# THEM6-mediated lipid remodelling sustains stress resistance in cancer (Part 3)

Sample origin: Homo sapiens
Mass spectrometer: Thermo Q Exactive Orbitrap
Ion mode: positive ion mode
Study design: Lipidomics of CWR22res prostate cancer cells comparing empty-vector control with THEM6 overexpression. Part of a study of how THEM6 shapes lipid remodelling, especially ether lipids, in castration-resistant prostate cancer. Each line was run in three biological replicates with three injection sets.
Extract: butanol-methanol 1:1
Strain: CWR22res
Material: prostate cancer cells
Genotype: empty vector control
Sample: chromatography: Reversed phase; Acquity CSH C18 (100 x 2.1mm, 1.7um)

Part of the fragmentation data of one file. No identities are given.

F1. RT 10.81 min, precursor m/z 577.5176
73.0616 <204>; 99.9025 <270>; 121.0469 <206>; 145.9100 <225>; 173.8893 <214>; 480.0380 <233>; 577.5130 <999>

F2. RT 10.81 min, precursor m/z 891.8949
87.9906 <144>; 96.0951 <129>; 129.1034 <138>; 191.7940 <135>; 207.9231 <170>; 341.3505 <999>; 431.7238 <173>; 605.5945 <632>
891.8881 <435>

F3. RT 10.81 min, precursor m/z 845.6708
73.9627 <86>; 74.9228 <80>; 184.0726 <999>; 185.0768 <277>; 186.0759 <170>; 195.9518 <101>; 502.6819 <119>; 534.2770 <103>

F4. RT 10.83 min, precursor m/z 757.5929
102.8754 <723>; 115.8632 <737>; 299.0608 <711>; 365.3041 <847>; 394.3380 <999>; 433.0845 <841>; 467.4439 <801>; 568.3977 <840>
627.3255 <884>; 640.3382 <917>

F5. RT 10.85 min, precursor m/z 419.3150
57.0699 <317>; 71.0854 <842>; 85.1008 <769>; 115.9353 <251>; 149.0228 <999>

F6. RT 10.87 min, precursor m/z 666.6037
59.2410 <664>; 77.6179 <691>; 81.7448 <727>; 108.5284 <921>; 114.7459 <735>; 125.7192 <999>; 163.6185 <817>; 239.4917 <846>
247.6227 <879>; 257.9041 <888>

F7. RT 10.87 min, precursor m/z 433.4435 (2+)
62.5734 <96>; 76.7917 <101>; 118.9375 <98>; 230.5735 <107>; 300.2769 <111>; 433.4434 <999>; 602.0889 <139>; 738.6132 <122>
786.7820 <108>; 831.9993 <124>

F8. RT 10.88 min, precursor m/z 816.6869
184.0726 <999>

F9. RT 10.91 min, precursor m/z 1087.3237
106.9530 <328>; 355.0707 <999>; 429.0861 <530>; 527.2928 <357>; 647.7704 <444>; 692.4543 <407>; 784.5543 <386>

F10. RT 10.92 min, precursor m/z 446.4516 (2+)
268.2980 <110>; 283.8009 <31>; 296.8104 <40>; 314.3284 <85>; 338.3041 <141>; 341.3508 <91>; 437.4461 <56>; 437.9389 <64>
446.4501 <999>; 554.6010 <29>

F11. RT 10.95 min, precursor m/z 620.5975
74.1000 <106>; 79.0720 <111>; 96.8900 <118>; 173.8165 <130>; 183.9205 <129>; 236.2358 <999>; 264.2672 <341>; 602.5818 <402>

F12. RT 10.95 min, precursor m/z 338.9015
142.9475 <999>; 200.6256 <30>

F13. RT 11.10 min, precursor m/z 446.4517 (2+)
120.5807 <63>; 144.1284 <83>; 268.2982 <152>; 281.5284 <72>; 314.3280 <72>; 314.7806 <72>; 338.3036 <170>; 341.3505 <105>
446.4508 <999>; 732.0646 <75>

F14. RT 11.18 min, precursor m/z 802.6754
184.0726 <999>; 185.0762 <39>; 802.6650 <44>

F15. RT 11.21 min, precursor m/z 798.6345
60.0653 <306>; 63.9315 <235>; 86.0963 <303>; 192.1950 <324>; 482.8635 <360>; 593.5883 <450>; 735.5142 <595>; 739.5497 <999>
798.6275 <727>

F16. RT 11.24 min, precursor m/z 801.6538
184.0726 <999>; 185.0769 <32>

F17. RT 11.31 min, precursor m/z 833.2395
167.0552 <132>; 239.0940 <355>; 240.0953 <169>; 299.0606 <586>; 300.0613 <130>; 355.0679 <999>; 356.0691 <895>; 359.0292 <155>
415.0335 <116>; 416.0348 <123>

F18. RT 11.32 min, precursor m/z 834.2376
167.0551 <132>; 221.0840 <151>; 239.0940 <370>; 299.0596 <594>; 300.0599 <170>; 301.0569 <233>; 355.0680 <999>; 356.0685 <452>
357.0659 <664>; 359.0273 <137>

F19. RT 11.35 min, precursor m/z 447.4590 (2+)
127.5225 <65>; 143.2775 <70>; 182.1175 <71>; 268.2990 <82>; 340.3188 <129>; 341.3500 <111>; 399.6189 <82>; 447.4576 <999>
494.1371 <83>; 854.4084 <103>

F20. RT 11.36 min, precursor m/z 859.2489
62.3825 <796>; 70.0817 <715>; 71.1885 <737>; 78.7302 <826>; 89.4126 <932>; 97.5453 <765>; 101.4929 <999>; 173.4929 <962>
283.0562 <918>

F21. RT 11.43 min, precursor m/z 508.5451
51.0169 <30>; 163.1909 <35>; 195.7845 <43>; 258.2916 <39>; 259.2624 <37>; 263.2217 <42>; 508.5428 <999>

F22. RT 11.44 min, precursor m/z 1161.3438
143.1476 <616>; 273.9512 <751>; 355.0687 <999>; 357.0749 <694>; 406.3553 <703>; 458.4228 <790>; 860.2546 <789>; 1033.5948 <883>
1070.2980 <728>; 1152.1378 <855>

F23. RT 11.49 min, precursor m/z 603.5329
64.3357 <55>; 68.7144 <48>; 71.0207 <55>; 83.1605 <52>; 91.2921 <69>; 146.3293 <60>; 147.5294 <54>; 253.5928 <63>
603.5308 <999>

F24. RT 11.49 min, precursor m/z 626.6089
91.0226 <719>; 112.0267 <786>; 276.0042 <851>; 315.8160 <999>; 436.3023 <806>

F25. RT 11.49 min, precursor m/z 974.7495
69.4002 <298>; 70.4705 <346>; 72.7989 <336>; 74.1774 <266>; 82.0681 <284>; 125.2098 <391>; 221.4970 <409>; 256.6350 <326>
264.2677 <999>; 445.6306 <393>

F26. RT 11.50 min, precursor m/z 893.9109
97.0594 <212>; 142.9480 <346>; 223.2193 <224>; 242.8436 <261>; 341.3513 <999>; 580.1554 <285>; 607.6133 <678>; 792.4048 <265>
893.9115 <548>

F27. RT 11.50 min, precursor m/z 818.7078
184.0727 <999>; 185.0764 <197>; 186.0773 <127>

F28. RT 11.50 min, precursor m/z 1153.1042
204.7804 <64>; 227.2495 <74>; 313.2726 <999>; 444.8239 <72>; 451.4582 <68>; 537.5201 <179>; 563.5375 <364>; 618.3216 <82>
979.5986 <73>; 1009.7147 <82>

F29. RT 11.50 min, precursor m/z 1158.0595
253.1542 <95>; 296.3192 <106>; 321.2421 <96>; 403.6881 <100>; 577.5123 <548>; 603.5282 <999>; 779.6317 <114>; 968.5590 <118>
1042.9747 <107>

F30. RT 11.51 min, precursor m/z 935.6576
262.8096 <214>; 312.2693 <183>; 379.0089 <173>; 442.8040 <198>; 654.6165 <275>; 778.5999 <599>; 837.6821 <999>; 894.7297 <200>

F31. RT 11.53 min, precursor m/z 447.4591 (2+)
91.2928 <44>; 268.2992 <81>; 314.3286 <98>; 340.3202 <107>; 341.3522 <93>; 438.4521 <70>; 438.9493 <39>; 447.4583 <999>
490.0162 <34>; 870.7770 <33>

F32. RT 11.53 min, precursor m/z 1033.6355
554.0723 <327>; 591.7703 <251>; 837.6689 <999>; 967.6489 <314>

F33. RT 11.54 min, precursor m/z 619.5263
70.0695 <32>; 89.8989 <44>; 160.0137 <48>; 223.9436 <38>; 384.7263 <43>; 394.1660 <40>; 420.2756 <45>; 428.9520 <48>
578.5192 <49>; 619.5240 <999>

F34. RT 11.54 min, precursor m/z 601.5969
125.9349 <547>; 128.0405 <537>; 315.2781 <999>; 447.1109 <660>; 452.8595 <612>

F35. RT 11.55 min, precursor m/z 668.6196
53.4084 <605>; 57.4800 <719>; 81.7608 <699>; 93.5463 <692>; 96.3498 <824>; 194.0186 <857>; 214.5133 <904>; 375.8653 <999>
621.4133 <989>

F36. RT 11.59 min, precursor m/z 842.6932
184.0727 <999>; 842.6877 <69>

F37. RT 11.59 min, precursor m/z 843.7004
79.9386 <40>; 133.9144 <40>; 184.0725 <999>; 185.0765 <81>; 367.2850 <57>; 559.3875 <56>; 577.8708 <53>; 843.7006 <67>

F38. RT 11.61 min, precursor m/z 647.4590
70.9154 <65>; 179.8679 <70>; 563.3818 <95>; 647.4535 <999>

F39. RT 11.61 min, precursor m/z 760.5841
56.6033 <82>; 98.6626 <114>; 119.8168 <120>; 163.2854 <105>; 184.0723 <999>; 351.6438 <130>

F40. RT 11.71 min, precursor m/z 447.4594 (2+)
68.1521 <58>; 314.3276 <119>; 324.3944 <66>; 340.3197 <97>; 341.3500 <76>; 397.6624 <62>; 447.4573 <999>; 623.6701 <60>

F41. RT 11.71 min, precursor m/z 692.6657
54.9783 <233>; 264.2674 <999>; 457.3303 <412>; 630.6131 <896>

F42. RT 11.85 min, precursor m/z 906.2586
91.0573 <176>; 167.0554 <172>; 221.0843 <192>; 225.0424 <278>; 239.0941 <486>; 285.0109 <164>; 299.0604 <535>; 355.0685 <993>
359.0258 <496>; 429.0876 <999>

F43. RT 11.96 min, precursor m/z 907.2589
184.0733 <661>; 239.0943 <543>; 299.0608 <582>; 355.0703 <999>; 356.0711 <620>; 359.0257 <418>; 430.0863 <905>; 575.9057 <327>
824.5051 <349>; 887.6550 <378>

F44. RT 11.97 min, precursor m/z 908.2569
99.9521 <720>; 111.1068 <664>; 118.1045 <659>; 120.0598 <657>; 148.8605 <683>; 238.2685 <747>; 359.0284 <822>; 402.9800 <738>
431.0866 <999>; 710.3975 <828>

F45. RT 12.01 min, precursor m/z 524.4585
99.8954 <530>; 132.0928 <999>; 144.0925 <658>; 183.1164 <505>; 197.1331 <566>; 246.7675 <478>; 253.1939 <989>

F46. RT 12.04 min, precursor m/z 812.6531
93.9371 <95>; 148.1277 <107>; 339.2881 <999>; 417.1936 <117>; 474.3662 <263>; 531.1866 <126>; 535.9084 <131>

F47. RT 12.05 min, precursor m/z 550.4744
70.9932 <710>; 105.0697 <656>; 134.1355 <626>; 144.0929 <999>; 145.1003 <722>; 175.1478 <813>; 208.0017 <589>; 268.2168 <871>
392.3569 <699>; 548.0190 <715>

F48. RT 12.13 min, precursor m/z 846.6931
184.0727 <999>; 846.6907 <81>

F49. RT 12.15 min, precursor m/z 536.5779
142.9480 <34>; 438.4529 <33>; 506.3915 <32>; 536.5745 <999>

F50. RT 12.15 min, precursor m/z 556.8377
94.9553 <52>; 128.9346 <56>; 164.9295 <118>; 173.1879 <53>; 237.0954 <52>; 262.9059 <999>; 262.9318 <68>; 331.0950 <55>
407.0490 <63>; 489.2968 <57>

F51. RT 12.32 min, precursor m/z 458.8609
164.9294 <264>; 244.8964 <131>; 262.9059 <999>; 300.0684 <39>; 344.4219 <46>; 360.0904 <40>

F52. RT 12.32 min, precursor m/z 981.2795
80.9795 <485>; 109.0679 <457>; 149.0436 <582>; 222.1797 <535>; 239.0942 <634>; 299.0619 <904>; 355.0693 <999>; 359.0271 <727>
476.8038 <547>; 745.1005 <704>

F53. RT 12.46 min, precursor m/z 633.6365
177.1993 <550>; 214.2011 <534>; 240.1779 <551>; 249.1865 <490>; 264.2686 <596>; 265.2720 <999>; 289.3284 <497>; 324.0934 <518>
396.3498 <548>

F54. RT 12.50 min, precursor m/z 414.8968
120.9656 <999>; 218.9414 <169>

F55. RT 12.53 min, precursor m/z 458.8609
164.9292 <327>; 176.2051 <39>; 195.8427 <45>; 233.0945 <41>; 244.8958 <117>; 262.9057 <999>

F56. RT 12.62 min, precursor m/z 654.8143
65.9433 <43>; 262.9060 <999>; 292.3643 <54>; 360.8816 <84>; 636.6519 <141>

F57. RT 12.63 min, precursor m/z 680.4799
66.0180 <222>; 111.9008 <270>; 218.7901 <297>; 347.0670 <295>; 551.3233 <656>; 607.3837 <797>; 659.2077 <318>; 663.4491 <999>
671.7732 <397>

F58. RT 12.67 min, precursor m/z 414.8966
110.9378 <30>; 120.9656 <999>; 218.9430 <144>

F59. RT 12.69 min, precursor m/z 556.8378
145.8936 <39>; 152.9963 <37>; 164.9293 <77>; 206.0423 <42>; 244.8950 <68>; 245.8842 <43>; 262.9056 <999>; 396.7454 <42>
453.8647 <53>; 540.3124 <40>

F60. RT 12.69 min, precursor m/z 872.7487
122.9584 <117>; 184.0730 <410>; 250.3008 <134>; 353.8486 <140>; 382.8647 <999>; 480.8394 <244>; 775.4805 <160>; 853.2822 <173>
